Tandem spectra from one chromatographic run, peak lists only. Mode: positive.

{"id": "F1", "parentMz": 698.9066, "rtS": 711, "peak_mz": [226.9515, 430.9141, 566.8940, 158.9624, 362.9257, 498.9049, 227.9531, 634.8662, 499.9009, 567.8976, 666.4742, 150.1267, 614.8817, 311.2931, 333.0755, 347.1896, 696.6458, 284.9100, 386.1299, 159.9599, 417.1269, 430.9798, 321.8587, 294.9370, 451.3094, 566.9635, 288.1234, 114.0654, 438.7911, 633.4500, 556.8543, 208.0623, 696.4559, 341.2051, 466.5362], "height": [100, 69, 55, 42, 41, 29, 20, 16, 12, 10, 10, 9, 9, 8, 8, 8, 8, 8, 8, 8, 8, 8, 8, 7, 7, 7, 7, 7, 7, 7, 7, 7, 7, 6, 6]}

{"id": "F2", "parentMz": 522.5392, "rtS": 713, "peak_mz": [270.3159, 520.5797, 271.3173], "height": [100, 85, 33]}

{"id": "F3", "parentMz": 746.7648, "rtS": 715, "peak_mz": [709.3806, 710.3845, 226.9512, 430.9117, 466.5311, 494.5665, 694.3458, 494.5334, 653.3255, 353.2180, 294.9386, 744.8243, 743.8592, 371.1486, 243.9415, 301.2085, 471.1501, 270.9801, 466.2518, 699.1415, 515.4017, 676.8753, 158.9596, 659.4485, 430.9516, 442.8807, 252.7627, 472.9003, 497.0812, 579.3580, 521.2551, 711.3690, 726.5018, 132.9926, 329.2437, 708.9149], "height": [100, 19, 19, 16, 11, 10, 10, 10, 9, 9, 8, 8, 8, 8, 7, 7, 7, 7, 7, 7, 6, 6, 6, 6, 6, 6, 6, 6, 6, 6, 6, 6, 6, 6, 5, 5]}

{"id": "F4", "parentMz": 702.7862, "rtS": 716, "peak_mz": [430.9129, 226.9513, 498.8973, 362.9261, 566.8864, 158.9624, 431.9131, 698.9899, 294.9384, 699.4969, 699.6053, 227.9527, 259.2926, 363.9250, 634.8729, 663.4393, 284.1570, 700.4138, 379.2615, 527.3185, 698.4596, 407.7375, 580.6362, 523.6236, 564.9203, 575.5407, 238.9011, 386.9891, 423.4321, 495.2586, 441.1978, 326.0982, 95.8558, 343.1326, 574.3717, 700.5276], "height": [100, 65, 29, 29, 25, 23, 18, 11, 11, 9, 6, 6, 6, 6, 6, 6, 5, 5, 5, 5, 5, 5, 5, 5, 5, 5, 5, 5, 5, 5, 5, 5, 4, 4, 4, 4]}

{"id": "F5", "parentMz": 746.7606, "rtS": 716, "peak_mz": [709.3777, 710.3797, 226.9482, 744.8219, 743.8101, 200.9564, 158.9625, 711.3829, 743.4928, 744.5089, 466.5144, 693.3506, 571.2712, 653.3263, 362.9258, 715.6155, 452.2973, 474.9486, 177.0835, 493.0287, 315.1807, 381.2444, 684.7764, 502.8911, 159.9593, 242.9350, 421.2402, 447.8730, 494.5703, 513.3200, 633.6829, 639.1044, 744.6229, 240.0806, 271.0679, 378.8934], "height": [100, 36, 34, 19, 14, 11, 11, 10, 9, 9, 8, 8, 7, 7, 7, 7, 7, 7, 7, 7, 6, 6, 6, 6, 6, 6, 6, 6, 6, 6, 6, 6, 6, 6, 6, 6]}

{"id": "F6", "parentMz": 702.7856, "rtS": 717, "peak_mz": [430.9154, 226.9534, 158.9651, 362.9281, 566.8911, 498.8988, 431.9220, 227.9709, 699.4967, 227.9532, 663.3229, 494.5533, 166.0418, 228.9515, 700.5001, 491.3437, 698.6579, 294.9362, 363.9256, 699.0367, 156.1471, 504.3886, 663.4589, 268.2910, 227.9646, 495.2818, 528.4539, 197.0824, 289.2083, 634.3160, 451.2750, 698.9844, 372.1539, 489.0571, 146.1111, 147.1207], "height": [100, 87, 36, 24, 24, 23, 13, 13, 10, 10, 8, 8, 8, 8, 8, 7, 7, 7, 7, 7, 7, 7, 7, 6, 6, 6, 6, 6, 6, 6, 6, 6, 6, 6, 6, 6]}

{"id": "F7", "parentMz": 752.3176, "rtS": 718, "peak_mz": [711.3838, 709.3817, 710.3818, 685.4283, 226.9567, 749.4938, 713.3848, 748.8577, 712.3727, 693.3502, 710.4554, 362.9286, 749.9615, 568.8972, 618.4389, 564.2883, 750.5157, 566.8859, 264.9312, 158.9596, 268.9596, 686.4291, 705.7081, 465.1827, 669.9508, 495.5564, 687.5723, 298.1050, 348.9489, 677.3935, 311.1670, 553.4965, 592.8038, 254.9506, 297.0820, 479.5324], "height": [100, 84, 51, 26, 22, 22, 21, 21, 20, 19, 12, 12, 12, 10, 10, 10, 10, 10, 9, 9, 9, 9, 9, 9, 9, 9, 9, 8, 8, 8, 8, 8, 8, 8, 8, 8]}

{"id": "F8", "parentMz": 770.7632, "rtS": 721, "peak_mz": [226.9523, 498.9021, 430.9153, 566.8926, 362.9257, 158.9656, 634.8770, 499.9096, 702.8646, 108.0769, 432.9254, 132.9994, 522.6059, 363.9229, 494.5632, 636.8649, 458.8994, 448.9107, 636.9050, 664.4923, 386.1962, 507.1495, 638.8702, 500.8992, 704.1551, 708.8573, 767.8934, 216.7537, 363.0736, 699.5001, 751.8487, 465.3332, 496.4341, 601.1766, 327.1963, 745.5054], "height": [100, 87, 59, 53, 39, 34, 32, 16, 14, 11, 11, 10, 9, 9, 9, 8, 8, 8, 7, 7, 7, 7, 7, 6, 6, 6, 6, 6, 6, 6, 6, 6, 6, 6, 6, 6]}

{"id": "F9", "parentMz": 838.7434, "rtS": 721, "peak_mz": [226.9516, 430.9115, 566.8926, 702.8601, 362.9292, 294.9445, 585.4543, 200.7845, 703.8858, 634.8783, 158.9638, 567.9015, 704.8629, 498.9032, 363.9526, 676.9796, 689.0032, 587.4527, 321.6872, 431.9233, 323.2631, 609.4998, 558.4799, 702.9833, 174.0860, 349.1239, 523.6118, 291.1952, 626.3427, 626.8607, 275.1202, 282.1020, 295.9445, 135.9533, 230.0866, 420.8904], "height": [100, 34, 32, 32, 11, 9, 9, 9, 8, 8, 8, 8, 8, 7, 7, 7, 7, 7, 6, 6, 6, 6, 6, 6, 6, 6, 6, 6, 6, 6, 6, 6, 5, 5, 5, 5]}

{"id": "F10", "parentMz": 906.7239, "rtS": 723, "peak_mz": [226.9519, 702.8661, 770.8511, 362.9308, 498.9059, 634.8796, 158.9644, 566.8967, 241.1749, 430.9192, 903.5626, 838.8382, 627.2313, 227.9526, 575.2469, 703.8749, 575.2819, 904.5585, 294.9399, 461.2372, 466.5519, 363.9269, 227.1319, 301.2176, 771.8508, 548.2906, 292.9099, 568.8707, 837.8018, 462.2533, 662.2852, 566.7937, 687.5278, 775.3193, 279.1892, 431.9054], "height": [100, 47, 43, 37, 36, 35, 31, 26, 24, 22, 22, 18, 17, 17, 14, 14, 13, 12, 11, 11, 10, 10, 9, 9, 9, 9, 9, 9, 9, 8, 8, 8, 8, 8, 8, 8]}

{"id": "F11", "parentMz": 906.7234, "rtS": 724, "peak_mz": [226.9524, 430.9148, 702.8654, 634.8765, 903.5579, 770.8392, 498.9038, 158.9621, 838.8529, 575.2578, 294.9419, 431.9166, 566.8944, 101.0228, 362.9266, 838.7999, 568.8950, 517.6594, 227.9520, 627.2697, 737.6861, 641.5341, 91.8733, 223.1015, 203.1035, 331.9796, 460.2435, 570.2371, 695.5221, 720.9088, 216.9237, 369.0437, 503.9453, 544.2523, 652.8587, 133.1030], "height": [100, 27, 22, 20, 20, 19, 19, 17, 14, 12, 12, 11, 10, 9, 9, 8, 7, 7, 6, 6, 6, 6, 6, 6, 6, 6, 6, 6, 6, 6, 5, 5, 5, 5, 5, 5]}

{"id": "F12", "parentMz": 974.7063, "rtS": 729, "peak_mz": [226.9523, 362.9277, 702.8651, 466.5345, 634.8667, 770.8607, 158.9626, 703.8623, 430.9168, 227.0666, 838.8392, 491.9012, 160.9635, 549.4140, 358.2750, 498.9170, 522.5986, 294.9394, 353.2455, 498.9570, 716.7807, 726.3060, 227.9581, 495.5712, 534.6078, 698.4865, 907.6982, 971.8692, 259.9194, 298.9689, 364.9121, 696.5367, 301.2130, 767.6969, 770.9271, 873.3170], "height": [100, 30, 29, 20, 15, 13, 12, 11, 9, 9, 8, 7, 7, 7, 6, 6, 6, 6, 6, 6, 6, 6, 6, 6, 6, 6, 6, 6, 6, 6, 6, 6, 5, 5, 5, 5]}

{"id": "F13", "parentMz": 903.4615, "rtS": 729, "peak_mz": [226.9527, 362.9242, 158.9607, 702.8668, 770.8497, 430.9206, 498.9025, 566.8954, 294.9436, 575.2744, 634.8741, 703.8702, 900.5874, 521.2434, 547.2772, 627.2432, 494.5650, 515.2418, 420.8796, 228.9597, 434.4115, 167.0798, 899.7777, 239.1333, 363.9372, 189.0456, 658.7101, 133.0619, 292.9574, 771.8430, 774.5214, 885.5266, 241.1779, 568.9103, 570.3523, 577.2784], "height": [100, 65, 27, 25, 24, 22, 22, 13, 12, 12, 11, 11, 11, 10, 10, 9, 9, 8, 8, 8, 8, 7, 7, 7, 7, 7, 7, 7, 7, 7, 7, 7, 7, 7, 7, 7]}

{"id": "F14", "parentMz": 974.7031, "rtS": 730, "peak_mz": [226.9504, 702.8598, 430.9197, 362.9272, 770.8588, 838.8210, 498.9054, 466.5322, 563.4855, 158.9636, 566.8927, 294.9359, 432.9249, 676.8814, 761.7465, 839.8282, 465.3763, 839.9052, 762.0047, 634.8862, 477.0391, 609.8734, 492.8715, 148.8930, 288.1571, 489.8323, 771.8439, 434.9195, 569.4341, 314.3381, 467.5388, 633.4097, 906.8074, 296.9485, 771.2998, 312.3268], "height": [100, 44, 38, 25, 24, 21, 19, 17, 17, 16, 16, 14, 14, 14, 11, 11, 11, 11, 10, 10, 10, 10, 9, 9, 9, 9, 9, 9, 9, 8, 8, 8, 8, 8, 8, 8]}

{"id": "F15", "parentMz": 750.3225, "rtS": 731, "peak_mz": [709.3843, 711.3744, 746.8493, 710.3885, 747.8361, 712.3896, 466.5264, 467.5437, 653.3092, 214.1600, 616.0910, 404.1826, 226.9558, 311.0164, 158.9623, 465.2303, 693.3509, 211.0379, 430.9101, 587.3323, 242.9297, 746.7068, 686.4370, 699.2319, 710.4850, 544.9395, 388.8444, 416.7530, 746.1523, 478.5311, 486.9299, 494.5606, 508.5988, 347.2118, 474.9335, 748.0397], "height": [100, 55, 43, 41, 16, 15, 14, 13, 11, 10, 10, 9, 9, 8, 8, 8, 8, 8, 8, 8, 8, 8, 8, 8, 8, 7, 7, 7, 7, 7, 7, 7, 7, 7, 7, 7]}

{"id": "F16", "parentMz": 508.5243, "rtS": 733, "peak_mz": [505.5295, 505.3213, 506.5593, 226.9544, 439.1551, 371.1643, 470.2797, 149.0658, 490.5339, 353.2380, 393.2052, 370.1921, 90.9791, 151.0304, 301.1716, 474.8087, 242.9209, 306.9002, 286.1042, 430.2676, 255.9086, 265.2917, 72.9165, 254.2813, 256.2968, 282.3133, 207.1423, 400.4117, 504.7075, 441.1669, 288.1070, 329.2505, 464.5168, 201.9993], "height": [100, 87, 82, 77, 58, 55, 42, 41, 40, 40, 39, 38, 37, 36, 36, 36, 35, 35, 34, 34, 34, 34, 33, 33, 33, 33, 32, 32, 32, 31, 31, 31, 31, 30]}

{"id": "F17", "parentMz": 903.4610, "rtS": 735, "peak_mz": [226.9530, 362.9289, 158.9629, 770.8546, 430.9173, 634.8707, 294.9415, 661.3041, 566.8875, 567.2175, 227.9482, 498.8986, 465.2267, 515.2358, 627.2206, 702.8462, 575.2653, 159.0253, 489.0891, 901.8157, 432.9075, 626.2310, 431.2503, 527.5178, 364.9384, 228.9695, 308.2017, 70.0647, 508.2317, 623.3940, 236.1449, 565.2639, 703.8780, 899.8248, 196.9181, 599.2422], "height": [100, 28, 25, 25, 24, 18, 16, 15, 14, 13, 12, 11, 10, 10, 10, 10, 10, 9, 9, 9, 8, 8, 8, 8, 8, 7, 7, 7, 7, 7, 7, 7, 7, 7, 7, 7]}

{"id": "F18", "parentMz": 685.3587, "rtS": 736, "peak_mz": [683.4287, 634.8879, 362.9299, 158.9640, 226.9538, 566.8936, 522.5988, 663.4720, 683.6587, 379.9049, 640.9644, 568.4230, 317.9328, 200.9509, 294.9458, 559.3785, 641.2566, 681.4865, 682.7130, 201.1287, 431.9362, 621.4220, 682.8922, 276.9453, 280.8801, 619.0234, 649.8823, 183.1087, 326.9372, 363.9311, 420.8878, 468.4118], "height": [100, 87, 78, 73, 68, 64, 59, 56, 55, 52, 51, 49, 46, 45, 45, 45, 45, 44, 44, 43, 43, 43, 43, 42, 42, 42, 42, 41, 41, 41, 40, 40]}

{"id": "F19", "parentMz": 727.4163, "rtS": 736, "peak_mz": [685.4338, 686.4390, 687.4432, 226.9538, 388.9346, 688.4635, 567.4081, 688.4216, 449.3877, 564.2509, 494.2950, 625.3123, 292.8545, 498.8915, 543.4817, 420.8864, 590.8387, 590.4518, 660.1086, 725.6072, 547.4321, 694.4096, 723.4891, 348.2061, 402.8354, 725.6501, 589.8862, 686.1438, 724.6407, 294.9253, 364.9150, 561.9182, 233.0664, 366.9096, 442.8561, 524.8170], "height": [100, 49, 16, 9, 4, 4, 3, 3, 3, 3, 3, 3, 3, 3, 3, 3, 3, 3, 3, 3, 3, 3, 3, 3, 3, 3, 3, 3, 3, 2, 2, 2, 2, 2, 2, 2]}

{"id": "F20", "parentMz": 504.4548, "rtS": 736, "peak_mz": [502.4911, 372.1743, 371.1636, 501.3447, 462.9838, 312.7876, 367.1159, 438.2408, 501.9607, 459.2150, 343.3108, 501.3937, 502.4467, 502.5667, 301.1640, 501.5363, 153.0519, 226.9593, 233.1150, 270.3214, 399.4676, 401.9373, 465.9258, 132.9881, 371.2449, 98.1059, 268.9630, 230.9265, 379.0264, 439.1368, 284.2989, 252.8833, 384.2356, 501.7852], "height": [100, 66, 60, 49, 34, 34, 32, 32, 32, 31, 30, 30, 29, 29, 28, 28, 27, 27, 27, 27, 27, 27, 27, 27, 27, 26, 26, 25, 24, 24, 23, 23, 23, 23]}

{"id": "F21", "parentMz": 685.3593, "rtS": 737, "peak_mz": [362.9298, 683.4213, 158.9653, 226.9510, 683.7305, 294.9439, 405.2503, 150.1262, 496.2555, 622.7107, 485.3489, 585.3983, 181.0807, 330.1247, 473.2552, 469.8760, 642.9087, 675.5753, 682.4147, 388.2705, 682.9440, 61.9957, 183.0920, 665.4963, 107.9725, 497.2800, 540.4272, 634.8678, 646.0509, 683.1999, 289.2382, 378.8898, 483.2943, 498.8788, 533.5564, 683.3300], "height": [100, 90, 76, 73, 47, 42, 41, 39, 39, 39, 38, 38, 38, 38, 38, 37, 37, 37, 37, 36, 36, 35, 35, 35, 34, 34, 34, 34, 34, 34, 33, 33, 33, 33, 33, 33]}

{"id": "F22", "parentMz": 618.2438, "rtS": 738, "peak_mz": [333.0677, 521.2256, 577.2812, 315.0564, 317.0572, 335.0681, 579.2814, 523.2192, 578.2921, 522.2253, 334.0723, 562.2374, 318.0601, 524.2306, 580.2929, 336.0681, 584.4069, 316.0496, 615.5791, 312.2836, 292.0948, 615.9558, 583.4019, 211.0749, 544.5616, 453.3944, 226.9596, 282.3085, 125.9309, 247.0215, 345.0818, 579.4900, 287.1091, 520.5957, 237.1059, 247.7977], "height": [100, 86, 73, 69, 52, 51, 45, 37, 36, 32, 21, 20, 18, 15, 15, 13, 12, 12, 10, 9, 9, 9, 8, 8, 8, 8, 8, 8, 7, 7, 7, 7, 7, 7, 7, 7]}

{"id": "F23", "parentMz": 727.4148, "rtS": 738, "peak_mz": [685.4347, 686.4361, 687.4391, 226.9502, 589.4726, 320.8682, 456.7565, 688.4346, 703.4523, 425.1417, 724.6995, 252.8809, 657.3641, 294.9463, 501.5135, 518.7403, 420.8825, 725.5116, 566.8947, 419.3231, 672.8058, 200.9758, 680.1813, 694.8220, 692.8144, 216.9289, 563.4838, 685.3160, 723.4244, 254.9023, 338.1489, 687.2161, 704.4343, 90.9730, 623.4458, 661.1246], "height": [100, 57, 19, 9, 8, 8, 5, 5, 5, 4, 4, 4, 4, 4, 4, 4, 4, 4, 3, 3, 3, 3, 3, 3, 3, 3, 3, 3, 3, 3, 3, 3, 3, 3, 3, 3]}

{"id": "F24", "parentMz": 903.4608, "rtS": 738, "peak_mz": [226.9504, 634.8712, 702.8704, 362.9263, 770.8455, 430.9156, 158.9650, 294.9378, 575.2579, 566.8920, 662.2958, 661.2852, 498.8968, 576.2708, 628.2281, 577.2467, 869.5880, 136.9478, 567.1988, 737.4783, 240.1548, 336.9205, 839.5720, 515.2247, 697.0845, 900.5729, 505.2281, 507.7360, 768.6746, 105.9330, 683.4028, 227.9520, 273.9852, 421.0648, 626.8989, 310.2684], "height": [100, 47, 39, 36, 31, 27, 18, 17, 15, 14, 12, 12, 10, 9, 9, 9, 9, 8, 8, 8, 8, 8, 8, 8, 8, 8, 8, 8, 8, 8, 8, 7, 7, 7, 7, 7]}

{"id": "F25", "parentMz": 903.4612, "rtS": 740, "peak_mz": [226.9516, 362.9240, 770.8550, 634.8768, 430.9095, 294.9442, 702.8607, 158.9641, 661.2966, 635.8834, 115.1240, 778.8054, 244.1062, 627.2411, 635.3168, 838.8643, 228.9468, 873.1609, 520.2397, 287.0700, 420.8823, 498.9049, 567.8866, 714.7816, 243.9493, 379.9059, 226.8649, 629.2454, 882.8605, 227.9572, 477.9951, 505.2200, 562.3988, 567.2369, 569.2031, 633.8095], "height": [100, 35, 29, 28, 25, 18, 15, 15, 11, 11, 10, 9, 9, 9, 9, 9, 9, 9, 9, 9, 9, 9, 9, 9, 8, 8, 8, 8, 8, 8, 8, 8, 8, 8, 8, 8]}

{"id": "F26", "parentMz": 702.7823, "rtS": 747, "peak_mz": [226.9531, 430.9148, 362.9249, 498.9048, 158.9637, 566.8896, 363.9431, 431.9168, 294.9406, 634.8769, 567.8835, 663.4518, 227.9492, 699.5346, 700.6402, 432.9058, 699.0029, 635.8749, 699.4885, 354.8373, 700.5079, 143.0776, 242.9337, 339.8513, 499.9128, 665.3981, 136.1071, 296.9427, 377.3291, 417.9416, 129.0617, 146.1190, 183.0986, 253.1406, 454.4489, 280.8845], "height": [100, 100, 50, 39, 34, 22, 15, 13, 12, 10, 9, 8, 7, 7, 7, 7, 6, 6, 5, 5, 5, 5, 5, 5, 5, 5, 5, 5, 4, 4, 4, 4, 4, 4, 4, 4]}

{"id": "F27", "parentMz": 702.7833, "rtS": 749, "peak_mz": [430.9170, 226.9524, 362.9290, 158.9653, 498.9067, 294.9429, 566.8912, 431.9175, 698.9800, 500.9157, 432.9180, 634.8684, 227.9553, 494.5654, 567.9034, 330.2399, 90.9738, 241.7695, 160.9732, 329.2353, 363.1253, 89.8781, 670.4810, 700.4904, 701.0074, 126.1309, 146.1145, 195.9122, 120.9335, 246.1519, 289.7352, 430.8268, 568.8956, 226.8876, 433.9301, 565.9291], "height": [100, 89, 43, 39, 26, 14, 14, 11, 9, 7, 6, 6, 6, 6, 6, 5, 5, 5, 5, 5, 5, 5, 5, 4, 4, 4, 4, 4, 4, 4, 4, 4, 4, 4, 4, 4]}

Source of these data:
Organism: Cyanobacteria
Acquired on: maXis
Preparation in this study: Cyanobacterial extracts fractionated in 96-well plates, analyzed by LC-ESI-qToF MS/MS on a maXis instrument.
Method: LC-ESI-qToF MS/MS, maXis
Project: Cyanobacteria
